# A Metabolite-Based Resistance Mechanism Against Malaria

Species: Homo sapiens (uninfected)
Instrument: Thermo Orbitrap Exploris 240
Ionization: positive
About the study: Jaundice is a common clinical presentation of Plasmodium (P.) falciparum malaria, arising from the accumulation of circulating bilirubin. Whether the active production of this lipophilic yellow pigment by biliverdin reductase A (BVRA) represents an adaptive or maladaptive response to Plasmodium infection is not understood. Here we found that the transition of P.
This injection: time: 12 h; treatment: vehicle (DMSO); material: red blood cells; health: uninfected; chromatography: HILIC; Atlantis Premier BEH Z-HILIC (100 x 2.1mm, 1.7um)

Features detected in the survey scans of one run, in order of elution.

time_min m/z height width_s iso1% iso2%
14.17 839.444 6.5e4 10 108 -
14.18 797.475 3.3e5 4 - -
14.18 758.400 1.2e5 18 - -
14.18 798.421 1.1e5 6 - -
14.18 844.774 1.1e5 12 - -
14.18 799.945 1.0e5 5 - -
14.18 794.629 9.9e4 12 - -
14.18 846.609 9.6e4 41 - -
14.18 793.104 9.0e4 12 - -
14.18 793.367 8.9e4 6 - -
14.18 688.547 8.5e4 13 - -
14.18 805.740 8.3e4 8 - -
14.18 837.829 8.3e4 8 - -
14.18 779.608 8.0e4 7 - -
14.18 723.383 7.9e4 10 - -
14.18 802.208 7.8e4 12 - -
14.18 291.129 7.1e4 5 - -
14.18 894.407 6.5e4 17 - -
14.18 846.052 6.2e4 7 - -
14.20 319.161 3.1e5 6 - -
14.20 184.073 2.8e5 80 - -
14.20 888.351 1.9e5 5 - -
14.20 796.526 1.2e5 7 - -
14.20 892.293 1.2e5 11 - -
14.20 891.939 1.1e5 14 - -
14.20 837.942 9.3e4 7 - -
14.20 891.527 8.8e4 11 - -
14.20 797.684 8.4e4 18 - -
14.20 849.105 8.1e4 9 - -
14.20 893.995 7.8e4 9 - -
14.20 779.700 7.1e4 5 - -
14.20 760.299 6.6e4 9 - -
14.20 759.752 6.1e4 9 - -
14.21 838.609 1.0e5 18 - -
14.21 890.116 9.6e4 10 - -
14.21 839.333 9.2e4 7 - -
14.23 893.936 1.1e5 14 - -
14.23 850.558 7.8e4 16 - -
14.23 723.478 7.1e4 9 - -
14.24 794.736 1.3e5 12 - -
14.24 891.353 1.3e5 7 - -
14.24 794.683 1.2e5 15 - -
14.24 805.687 8.7e4 13 - -
14.24 888.055 8.6e4 6 67 -
14.24 894.174 8.5e4 12 - -
14.24 888.468 8.5e4 27 - -
14.24 462.193 6.4e4 5 - -
14.26 759.452 2.1e5 9 - -
14.26 798.262 1.9e5 4 - -
14.26 891.468 1.1e5 13 - -
14.26 759.702 9.9e4 12 - -
14.26 841.999 8.9e4 21 - -
14.26 850.169 8.8e4 25 - -
14.26 794.999 7.9e4 15 - -
14.26 800.522 7.5e4 6 - -
14.26 836.329 6.7e4 10 - -
14.27 893.353 2.1e5 6 - -
14.27 888.174 1.7e5 8 - -
14.27 721.478 1.3e5 18 - -
14.27 887.407 1.0e5 10 - -
14.29 889.704 1.8e5 24 - -
14.29 841.889 1.3e5 13 - -
14.29 798.105 1.3e5 9 - -
14.29 844.942 1.2e5 13 - -
14.29 839.610 1.1e5 15 105 -
14.29 759.651 1.1e5 19 - -
14.29 896.821 7.9e4 27 - -
14.29 886.235 7.4e4 7 - -
14.29 838.499 6.4e4 6 - -
14.30 891.237 2.4e5 7 42 -
14.30 893.878 8.9e4 16 - -
14.30 795.368 7.9e4 9 - -
14.32 839.500 1.3e5 37 - -
14.32 847.052 9.4e4 9 - -
14.32 887.881 7.3e4 8 - -
14.32 795.052 5.9e4 9 - -
14.33 805.634 1.2e5 18 - -
14.33 799.891 1.1e5 15 - -
14.33 795.999 1.1e5 14 - -
14.33 793.944 8.2e4 6 - -
14.33 688.502 8.2e4 17 - -
14.33 889.351 8.1e4 10 - -
14.33 838.443 7.0e4 7 - -
14.35 838.832 1.5e5 10 - -
14.35 850.447 1.4e5 11 - -
14.37 794.893 1.3e5 13 - -
14.37 842.721 1.2e5 31 79 -
14.37 793.999 1.1e5 19 - -
14.37 798.368 9.7e4 19 - -
14.37 798.738 8.3e4 13 - -
14.37 796.684 7.8e4 13 - -
14.37 846.551 7.5e4 16 - -
14.37 848.996 7.1e4 14 - -
14.37 888.880 6.1e4 11 - -
14.38 892.116 2.0e5 6 - -
14.38 794.841 1.3e5 16 - -
14.38 794.787 1.2e5 17 - -
14.38 261.037 1.1e5 18 - -
14.38 779.609 1.0e5 21 - -
14.40 796.106 2.0e5 5 - -
